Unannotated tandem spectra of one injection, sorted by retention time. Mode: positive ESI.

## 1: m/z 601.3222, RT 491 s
179.072 10
259.039 12
315.102 34
471.182 8
499.251 11
501.268 5
527.248 15
528.250 5
545.258 16
601.321 100

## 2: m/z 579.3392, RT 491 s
162.982 8
180.993 42
219.008 8
235.004 35
237.057 8
244.988 20
262.999 100
264.003 10
319.063 15
449.200 8

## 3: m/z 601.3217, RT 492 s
179.070 11
259.038 14
315.102 36
316.105 5
471.184 11
499.252 12
527.247 17
528.253 4
545.258 19
601.322 100

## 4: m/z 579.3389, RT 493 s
162.981 8
180.993 44
199.003 10
235.004 32
237.056 9
244.988 19
262.999 100
264.002 11
319.063 12
449.199 8

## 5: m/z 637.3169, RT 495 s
147.119 6
337.029 27
393.093 37
394.096 6
469.128 7
525.189 34
526.192 10
581.253 100
582.256 32
637.316 39

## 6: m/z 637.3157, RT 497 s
147.120 10
337.029 33
393.093 39
394.096 8
469.124 8
525.188 36
526.192 9
581.253 100
582.254 36
637.315 36

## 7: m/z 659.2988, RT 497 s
337.115 3
503.310 3
601.318 4
656.463 3
657.357 2
657.460 13
659.298 100

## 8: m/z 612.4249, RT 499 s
117.092 1
283.264 2
315.102 2
317.183 1
505.338 1
608.880 3
609.394 4
610.368 1
610.418 2
612.423 100

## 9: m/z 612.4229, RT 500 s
117.091 1
209.061 1
337.113 1
447.297 1
608.881 1
609.408 4
609.921 1
610.354 1
610.409 1
612.422 100

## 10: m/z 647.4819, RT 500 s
337.109 100
338.113 8
644.395 2
644.466 1
645.439 2
647.482 81

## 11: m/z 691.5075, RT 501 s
337.108 5
688.436 10
689.372 8
689.455 6
691.510 100

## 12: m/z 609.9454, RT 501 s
117.095 8
175.133 9
323.089 15
367.120 14
401.296 9
411.141 9
447.304 8
489.348 13
607.416 10
608.379 100

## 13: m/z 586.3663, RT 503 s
117.091 5
257.081 5
323.087 7
397.227 5
401.290 8
558.017 7
582.898 5
583.405 16
583.910 7
586.366 100

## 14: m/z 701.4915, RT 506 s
337.104 1
365.140 3
697.942 1
699.472 2
701.490 100

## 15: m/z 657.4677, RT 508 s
337.108 2
654.394 1
655.410 3
655.473 2
657.466 100

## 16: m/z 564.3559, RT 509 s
101.061 12
309.285 15
367.117 9
368.356 18
445.322 11
489.351 10
533.376 9
561.393 15
562.386 10
564.352 100

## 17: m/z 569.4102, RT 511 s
311.302 3
368.359 16
369.359 3
567.376 6
569.411 100

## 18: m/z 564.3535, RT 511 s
207.141 11
309.284 16
367.121 11
368.358 13
401.291 9
533.375 11
561.390 23
561.888 13
562.384 13
564.350 100

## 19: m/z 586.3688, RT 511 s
115.077 7
401.295 7
411.145 11
445.325 8
489.352 8
558.019 9
583.403 26
583.908 8
584.420 8
586.367 100

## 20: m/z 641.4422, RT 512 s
175.133 2
325.202 9
326.207 2
337.108 4
621.434 2
638.413 2
639.386 3
639.425 2
639.904 2
641.443 100

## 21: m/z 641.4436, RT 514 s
117.093 1
325.204 3
337.110 5
338.115 1
389.254 1
505.351 1
638.428 1
638.885 1
639.383 2
641.444 100

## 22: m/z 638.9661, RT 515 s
117.092 16
233.179 16
325.202 100
326.203 16
337.109 54
371.244 16
505.341 20
563.385 17
635.426 17
637.386 40

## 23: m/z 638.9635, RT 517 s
117.090 24
313.206 14
325.204 100
326.207 21
331.213 13
337.107 65
447.298 18
635.433 17
636.423 22
637.377 34

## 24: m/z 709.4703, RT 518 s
186.130 7
323.094 7
365.140 91
366.147 19
367.123 8
401.299 8
707.430 15
707.500 18
707.923 7
709.475 100

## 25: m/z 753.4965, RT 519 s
323.088 6
367.119 4
401.293 6
445.315 11
489.345 8
750.514 3
751.473 7
751.531 10
751.968 3
753.500 100

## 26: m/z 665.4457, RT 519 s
323.089 18
325.202 11
365.148 8
401.293 26
445.320 9
662.503 9
663.397 26
663.478 41
663.901 19
665.445 100

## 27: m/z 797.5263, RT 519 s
337.104 2
367.120 7
401.296 3
445.315 5
489.353 2
551.301 2
794.506 2
795.467 3
795.562 7
797.526 100

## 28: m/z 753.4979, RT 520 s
323.087 4
357.262 4
367.121 5
401.297 5
402.300 3
445.321 9
446.326 3
489.353 3
751.512 7
753.499 100

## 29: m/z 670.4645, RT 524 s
175.135 1
325.201 1
365.139 2
366.133 1
389.257 2
667.415 3
667.526 4
668.406 2
668.496 2
670.464 100

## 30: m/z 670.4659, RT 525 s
117.093 1
175.136 1
325.201 1
337.104 1
365.140 2
667.458 3
667.535 2
668.401 1
668.531 1
670.464 100

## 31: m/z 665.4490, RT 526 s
323.089 7
325.199 5
357.269 14
365.138 5
401.291 13
437.234 6
447.302 6
505.344 8
663.474 24
665.447 100

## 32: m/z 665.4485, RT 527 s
175.133 6
357.266 12
365.146 10
389.258 7
401.292 14
447.302 7
563.386 7
663.416 9
663.473 21
665.448 100

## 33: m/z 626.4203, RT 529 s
478.996 3
540.014 3
541.015 10
542.021 2
559.025 3
622.034 4
623.040 100
623.391 2
624.042 28
626.419 14

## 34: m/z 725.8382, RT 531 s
117.095 5
389.256 5
409.268 4
438.291 5
467.304 5
496.330 8
722.403 4
723.402 4
723.482 19
725.843 100

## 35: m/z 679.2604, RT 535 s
108.089 3
117.093 5
157.126 2
175.134 2
337.107 54
338.112 9
365.140 100
366.143 19
367.150 2
677.449 3

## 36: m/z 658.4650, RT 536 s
115.078 26
117.090 10
311.190 7
387.240 12
445.278 6
503.321 8
655.440 100
655.942 80
656.443 28
656.947 16

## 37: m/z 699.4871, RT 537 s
108.092 1
117.094 2
157.125 1
175.136 1
186.123 1
313.201 1
337.110 1
389.257 1
697.487 1
699.485 100

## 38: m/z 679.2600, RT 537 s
108.089 7
115.079 3
117.092 8
157.124 4
175.136 6
337.108 54
338.114 9
365.140 100
366.144 21
367.142 3

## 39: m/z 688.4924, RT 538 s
99.083 27
117.093 100
175.135 49
233.176 28
389.255 60
447.295 61
505.340 60
563.386 53
621.425 56
679.465 48

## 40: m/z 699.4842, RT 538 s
117.092 2
175.134 1
233.173 1
331.214 1
337.112 1
389.256 2
447.299 1
621.430 1
697.482 1
699.484 100

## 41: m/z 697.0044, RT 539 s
99.083 84
117.093 100
175.131 69
233.176 84
389.263 76
447.297 67
621.428 72
693.484 81
694.479 60
695.475 79

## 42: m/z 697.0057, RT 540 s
115.079 59
117.091 63
175.134 56
186.127 57
233.176 59
447.306 86
505.338 100
563.382 61
679.463 62
693.467 69

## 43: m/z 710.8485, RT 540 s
108.087 32
115.078 17
117.092 20
175.134 35
337.112 13
365.139 100
366.141 34
401.291 19
563.380 16
707.505 16

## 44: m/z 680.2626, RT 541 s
108.088 5
117.093 7
137.110 3
157.125 2
175.135 5
337.108 54
338.112 8
365.140 100
366.145 22
678.459 3

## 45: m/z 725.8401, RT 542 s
99.083 3
117.094 4
467.308 5
505.347 3
554.380 4
621.438 3
699.490 3
723.491 15
723.609 49
725.839 100

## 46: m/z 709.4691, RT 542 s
108.088 13
117.091 11
137.110 8
175.138 11
357.265 9
365.139 100
366.143 21
401.295 10
707.486 13
709.469 96

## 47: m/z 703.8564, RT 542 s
365.140 26
384.330 100
385.332 27
401.357 49
402.360 12
665.606 35
666.610 14
699.986 15
700.489 57
700.991 22

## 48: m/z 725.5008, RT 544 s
117.091 5
175.137 4
380.260 6
438.296 4
467.305 4
505.330 4
723.400 6
723.492 27
723.609 57
725.502 100

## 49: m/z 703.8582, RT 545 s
365.141 44
384.330 100
385.334 31
401.356 48
402.363 14
665.603 33
666.614 14
699.987 19
700.487 37
700.989 16

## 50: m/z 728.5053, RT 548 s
117.093 3
175.135 1
724.969 2
725.144 2
725.502 34
725.838 39
726.173 34
726.508 12
726.843 5
728.505 100

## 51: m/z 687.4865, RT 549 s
115.074 6
329.199 3
337.107 4
387.236 4
389.257 4
661.459 4
684.460 100
684.961 85
685.464 53
685.963 14

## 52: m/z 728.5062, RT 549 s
175.134 1
447.294 1
505.340 2
621.423 1
725.502 23
725.838 26
726.174 20
726.506 9
726.839 3
728.504 100

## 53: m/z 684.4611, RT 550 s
364.363 6
366.145 7
367.146 10
381.388 20
382.391 13
645.637 22
646.645 10
680.954 8
681.452 6
684.461 100

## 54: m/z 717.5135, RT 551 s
117.093 99
157.106 41
175.135 64
313.203 43
389.257 84
447.300 94
467.315 40
505.339 100
563.383 64
621.427 57

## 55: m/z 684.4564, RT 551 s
337.109 11
365.133 6
366.144 7
367.150 6
381.389 27
382.398 6
645.642 16
646.639 9
680.943 8
684.460 100

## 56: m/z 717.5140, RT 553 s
115.076 49
117.092 83
175.133 65
313.202 38
389.253 81
447.299 100
505.338 57
563.383 61
621.431 52
679.468 50

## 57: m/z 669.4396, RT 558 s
325.200 6
365.141 11
646.432 7
646.950 5
666.448 24
667.406 19
669.437 100

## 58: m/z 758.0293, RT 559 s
117.095 3
175.134 2
337.103 3
754.511 3
755.457 3
755.505 3
755.573 2
756.472 3
756.501 4
758.029 100

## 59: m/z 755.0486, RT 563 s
117.092 38
157.103 23
186.125 29
233.178 24
389.255 45
447.295 58
505.345 27
563.383 27
621.413 24
753.500 100

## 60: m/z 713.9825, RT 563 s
108.087 43
115.076 28
117.092 23
157.124 24
166.129 26
175.137 22
389.253 37
447.303 35
505.339 26
713.981 100

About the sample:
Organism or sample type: Homo sapiens
MS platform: maXis
Preparation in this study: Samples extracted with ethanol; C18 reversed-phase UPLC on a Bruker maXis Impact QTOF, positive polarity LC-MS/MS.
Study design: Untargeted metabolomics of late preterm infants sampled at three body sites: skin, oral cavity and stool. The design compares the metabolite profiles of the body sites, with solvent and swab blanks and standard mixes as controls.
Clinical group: healthy late preterm infant
Material: skin swab
Method: C18 RP-UPLC maXis Impact positive mode
